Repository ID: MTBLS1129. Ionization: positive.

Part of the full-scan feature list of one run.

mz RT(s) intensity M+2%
401.177 256 7.5e3 47
474.130 256 5.4e3 -
435.380 256 4.9e3 -
434.157 257 8.6e3 -
217.578 257 6.7e3 -
206.069 257 4.5e3 -
197.064 257 3.9e3 -
218.971 257 3.2e3 -
202.215 257 9.2e3 -
290.074 258 1.0e4 -
292.069 258 4.7e3 -
255.010 258 3.9e3 -
273.951 258 3.8e3 -
96.960 258 3.3e3 -
353.228 259 1.0e4 -
369.191 259 8.7e3 -
231.904 259 6.4e3 -
295.226 259 3.0e3 -
245.135 259 2.9e3 -
277.212 259 3.3e3 -
229.139 260 4.0e3 -
301.214 260 1.3e4 -
434.220 260 3.1e3 -
782.568 260 2.9e3 -
262.236 260 1.2e4 -
377.228 260 1.2e4 -
319.226 260 1.1e4 -
411.204 260 4.9e3 -
188.095 260 4.4e3 -
137.986 261 2.7e3 -
278.027 261 2.8e3 -
218.148 261 5.5e3 -
156.040 262 1.1e4 -
282.903 262 4.1e3 -
169.042 262 2.9e3 -
232.203 262 3.0e3 -
412.283 263 1.1e4 -
208.943 263 7.0e3 -
504.263 263 4.4e3 -
218.974 263 3.5e3 -
430.294 263 8.3e3 -
252.633 263 6.3e3 -
244.225 263 2.9e3 -
414.298 263 3.4e3 -
344.877 263 2.7e3 -
177.953 264 5.8e3 -
245.135 264 5.5e3 -
163.074 264 3.5e3 -
278.024 264 3.3e3 -
323.080 264 3.2e3 -
216.098 265 5.3e3 -
126.990 265 5.0e3 -
202.013 265 3.1e3 -
236.999 265 5.8e3 -
255.942 265 1.3e4 -
290.945 265 4.3e3 -
229.139 265 3.8e3 -
257.972 265 3.6e3 -
210.185 266 4.0e3 -
786.599 266 3.3e3 -
393.220 266 2.7e3 -
335.223 267 2.7e3 -
225.911 267 3.3e3 -
255.945 267 1.2e4 -
115.960 267 4.5e3 -
218.977 267 3.6e3 -
278.027 268 3.2e3 -
218.148 268 5.8e3 -
215.093 269 5.6e3 -
104.008 270 3.8e3 -
256.954 270 3.7e3 -
192.136 270 3.3e3 -
316.054 271 1.7e4 -
318.877 271 1.4e4 -
188.917 271 1.3e4 -
151.034 271 9.0e3 -
273.952 271 8.4e3 -
77.037 271 4.2e3 -
216.951 271 3.8e3 -
204.888 271 2.8e3 -
200.938 271 2.7e3 -
90.525 271 4.4e3 -
274.965 272 2.8e3 -
255.942 272 1.4e4 -
206.066 272 4.7e3 -
605.549 272 2.7e3 -
177.950 272 5.2e3 -
181.121 272 4.2e3 -
353.228 272 3.3e3 -
272.933 273 9.4e3 -
552.259 273 2.7e3 -
557.218 274 6.4e3 -
255.945 274 1.3e4 -
112.005 274 3.2e3 -
605.554 274 2.9e3 -
377.229 276 5.9e3 -
393.197 276 4.6e3 -
301.215 276 3.1e3 -
319.224 276 3.1e3 -
367.135 277 6.6e3 -
261.110 277 4.5e3 -
251.181 278 2.8e3 -
90.526 278 5.1e3 -
250.177 279 1.8e4 -
229.139 279 3.6e3 -
242.107 279 3.0e3 -
301.073 280 5.2e3 -
218.974 281 3.7e3 -
261.107 281 3.9e3 -
249.918 281 2.9e3 -
255.942 281 1.3e4 -
257.972 282 3.4e3 -
271.188 282 1.6e4 -
177.953 282 5.2e3 -
217.104 282 2.7e3 -
344.878 282 3.1e3 -
247.176 283 3.5e3 -
225.195 283 1.9e4 -
226.215 283 3.7e3 -
223.063 283 3.5e3 -
126.990 284 5.6e3 -
308.126 284 3.4e3 -
218.977 284 3.7e3 -
329.245 284 2.9e3 -
583.254 284 1.1e4 -
147.035 285 4.8e3 -
278.027 285 3.3e3 -
237.002 286 5.7e3 -
255.010 286 3.5e3 -
359.290 286 4.7e3 -
206.190 287 3.2e3 -
219.897 287 4.2e3 -
249.918 288 2.7e3 -
218.974 288 3.5e3 -
399.770 288 3.1e3 -
282.903 289 4.0e3 -
257.975 289 3.5e3 -
355.263 290 1.6e4 -
373.273 290 6.3e3 -
633.249 290 3.7e3 -
137.987 290 2.8e3 -
277.178 290 4.5e3 -
265.103 291 1.4e4 -
255.013 291 3.3e3 -
365.277 292 3.5e3 -
240.232 292 3.0e3 -
255.157 292 4.3e3 -
282.907 292 4.2e3 -
218.151 292 6.0e3 -
605.549 292 4.1e3 -
217.104 293 2.8e3 -
274.446 294 1.6e4 -
350.139 294 3.9e3 -
256.954 294 4.0e3 -
99.512 294 2.9e3 -
261.107 294 2.7e3 -
171.139 294 3.6e3 -
488.268 294 3.4e3 -
301.284 294 2.7e3 -
472.296 295 2.9e3 -
82.014 295 6.5e3 -
627.533 295 3.4e3 -
218.977 295 3.4e3 -
257.979 296 3.2e3 -
318.298 296 2.7e3 -
236.999 296 5.6e3 -
225.911 296 4.0e3 -
786.599 296 3.3e3 -
103.955 297 4.0e3 -
249.918 297 2.9e3 -
261.110 297 2.8e3 -
616.175 298 1.3e4 9
255.010 298 3.3e3 -
344.218 298 3.9e3 -
218.148 298 5.7e3 -
605.554 298 3.8e3 -
583.256 298 3.4e3 -
385.306 299 5.6e3 -
278.027 299 3.3e3 -
288.287 299 3.9e3 -
149.023 299 3.5e3 -
409.161 299 1.7e4 -
432.237 299 9.6e3 -
272.936 299 8.7e3 -
245.077 299 7.1e3 -
425.136 299 5.5e3 -
387.182 299 3.8e3 -
410.161 299 3.6e3 -
387.174 299 4.1e3 -
218.971 299 3.6e3 -
278.024 300 3.1e3 -
218.151 300 5.4e3 -
260.925 300 2.7e3 -
244.638 300 3.6e3 -
288.254 300 2.7e3 -
241.979 301 1.9e4 -
188.918 301 1.3e4 -
318.878 301 1.0e4 -
316.051 301 9.5e3 -
231.907 301 9.2e3 -
100.111 301 5.7e3 -
77.037 301 5.1e3 -
259.989 301 4.1e3 -
158.961 301 1.2e4 -
272.933 301 9.9e3 -
239.966 301 9.5e3 -
126.102 301 5.5e3 -
472.299 301 4.3e3 -
111.010 301 3.4e3 -
169.976 301 3.3e3 -
257.979 301 3.6e3 -
790.554 301 3.0e3 -
317.209 302 8.8e3 -
254.246 302 3.1e3 -
255.945 302 1.6e4 -
357.203 302 4.4e3 -
299.199 302 2.9e3 -
126.990 302 5.6e3 -
229.139 302 3.8e3 -
256.958 303 3.7e3 -
241.973 303 2.8e3 -
125.083 304 3.0e3 -
760.583 304 5.7e3 -
288.291 305 1.5e4 -
301.073 305 4.1e3 -
247.891 305 2.7e3 -
443.230 305 4.1e3 -
308.127 305 2.8e3 -
463.232 306 5.2e3 -
286.141 306 4.9e3 -
495.225 306 5.5e3 -
526.197 306 3.6e3 -
241.976 306 2.7e3 -
320.104 307 7.2e3 -
539.203 307 4.5e3 -
528.196 307 3.0e3 -
318.106 307 1.5e4 -
256.954 307 3.8e3 -
786.595 308 3.2e3 -
126.993 308 5.3e3 -
229.142 308 3.6e3 -
237.002 309 5.3e3 -
125.086 309 2.8e3 -
209.116 309 4.6e3 -
627.532 309 4.0e3 -
301.078 310 3.6e3 -
327.006 310 3.5e3 -
352.982 310 2.7e3 -
348.987 310 7.5e3 99
329.004 310 3.2e3 -
301.073 310 3.8e3 -
256.302 311 6.3e3 -
603.527 312 3.1e3 -
289.104 312 2.9e3 -
278.024 312 3.0e3 -
228.267 313 5.9e3 -
236.999 313 5.1e3 -
344.277 313 3.8e3 -
125.085 315 2.9e3 -
255.010 315 3.3e3 -
344.872 315 2.7e3 -
165.989 315 2.7e3 -
344.877 316 3.1e3 -
126.990 316 5.7e3 -
238.216 317 4.9e3 -
256.954 317 3.9e3 -
218.974 317 3.5e3 -
229.142 318 4.1e3 -
126.994 318 5.3e3 -
204.888 318 2.7e3 -
236.999 319 5.0e3 -
278.027 319 3.0e3 -
413.338 319 2.8e3 -
369.309 320 4.1e3 -
125.087 320 3.3e3 -
209.190 320 3.4e3 -
324.236 320 3.2e3 -
242.282 320 2.7e3 -
627.531 321 4.4e3 -
168.029 321 6.4e3 -
301.132 321 5.3e3 -
239.161 321 4.0e3 -
278.024 322 3.2e3 -
219.896 323 3.4e3 -
255.157 323 5.5e3 -
282.907 323 3.9e3 -
257.975 323 3.4e3 -
125.083 323 2.9e3 -
73.531 323 5.0e3 -
255.942 324 1.3e4 -
453.166 324 7.4e3 -
438.194 324 5.2e3 -
261.107 324 2.9e3 -
415.210 325 7.3e3 -
514.321 326 3.1e3 -
261.110 326 2.8e3 -
125.087 326 3.2e3 -
346.197 326 1.7e4 -
325.139 327 5.2e3 -
159.076 327 5.1e3 -
482.323 327 4.0e3 -
278.027 327 3.0e3 -
459.464 327 1.7e4 -
279.096 327 8.4e3 -
307.127 327 4.8e3 -
230.122 327 3.7e3 -
255.010 327 3.2e3 -
521.215 327 3.0e3 -
168.026 328 4.7e3 -
91.505 328 3.6e3 -
301.131 328 5.3e3 -
370.292 328 5.1e3 -
395.328 329 3.4e3 -
337.234 329 6.8e3 -
293.208 329 6.9e3 -
256.958 330 3.4e3 -
225.090 330 9.6e3 -
272.933 330 8.6e3 -
457.228 330 5.0e3 -
88.951 331 1.9e4 -
188.919 331 1.5e4 -
316.054 331 1.2e4 -
318.876 331 1.1e4 -
192.939 331 5.0e3 -
100.111 331 4.5e3 -
77.037 331 3.7e3 -
177.110 331 3.4e3 -
216.952 331 2.7e3 -
255.942 331 1.4e4 -
539.211 331 1.1e4 -
218.148 331 5.0e3 -
237.002 331 5.0e3 -
391.244 331 2.8e3 -
125.084 332 3.9e3 -
278.024 332 2.9e3 -
318.297 332 7.1e3 -
357.278 332 4.8e3 -
219.899 332 3.2e3 -
531.267 332 7.1e3 -
318.302 332 6.7e3 -
229.142 332 3.9e3 -
325.199 332 3.0e3 -
459.382 333 7.2e3 -
272.200 333 9.2e3 -
199.186 333 5.3e3 -
256.168 333 3.1e3 -
399.770 333 2.9e3 -
255.945 334 1.2e4 -
272.936 334 8.4e3 -
282.903 334 4.0e3 -
301.074 334 3.5e3 -
257.975 334 3.4e3 -
786.599 334 2.8e3 -
455.383 335 8.7e3 -
165.046 335 5.4e3 -
272.933 335 8.8e3 -
218.151 335 5.2e3 -
149.082 335 3.4e3 -
761.584 335 3.2e3 -
218.977 335 2.8e3 -
219.899 336 3.3e3 -
229.139 336 4.1e3 -
255.013 336 2.7e3 -
382.316 337 1.4e4 -
175.133 337 6.5e3 -
255.010 337 2.9e3 -
375.215 337 2.9e3 -
468.307 337 7.7e3 -
321.130 338 3.9e3 -
217.104 338 3.4e3 -
319.158 338 8.3e3 -
303.193 338 7.0e3 -
357.278 338 6.7e3 -
245.189 338 6.1e3 -
301.146 339 7.5e3 -
342.174 339 5.1e3 -
326.196 339 3.8e3 -
350.255 339 4.8e3 -
228.267 340 4.1e3 -
218.151 341 5.2e3 -
384.294 341 3.1e3 -
176.555 341 3.5e3 -
389.249 341 2.8e3 -
229.139 341 4.0e3 -
325.196 341 5.0e3 -
229.142 341 3.6e3 -
241.178 342 4.3e3 -
786.601 342 3.0e3 -
177.952 343 3.7e3 -
241.175 343 3.6e3 -
257.975 343 2.9e3 -
215.092 343 5.5e3 -
272.936 343 8.9e3 -
282.903 343 4.0e3 -
237.002 344 4.6e3 -
603.532 344 3.9e3 -
272.933 344 8.0e3 -
273.166 344 3.8e3 -
761.591 344 2.9e3 -
605.549 345 5.9e3 -
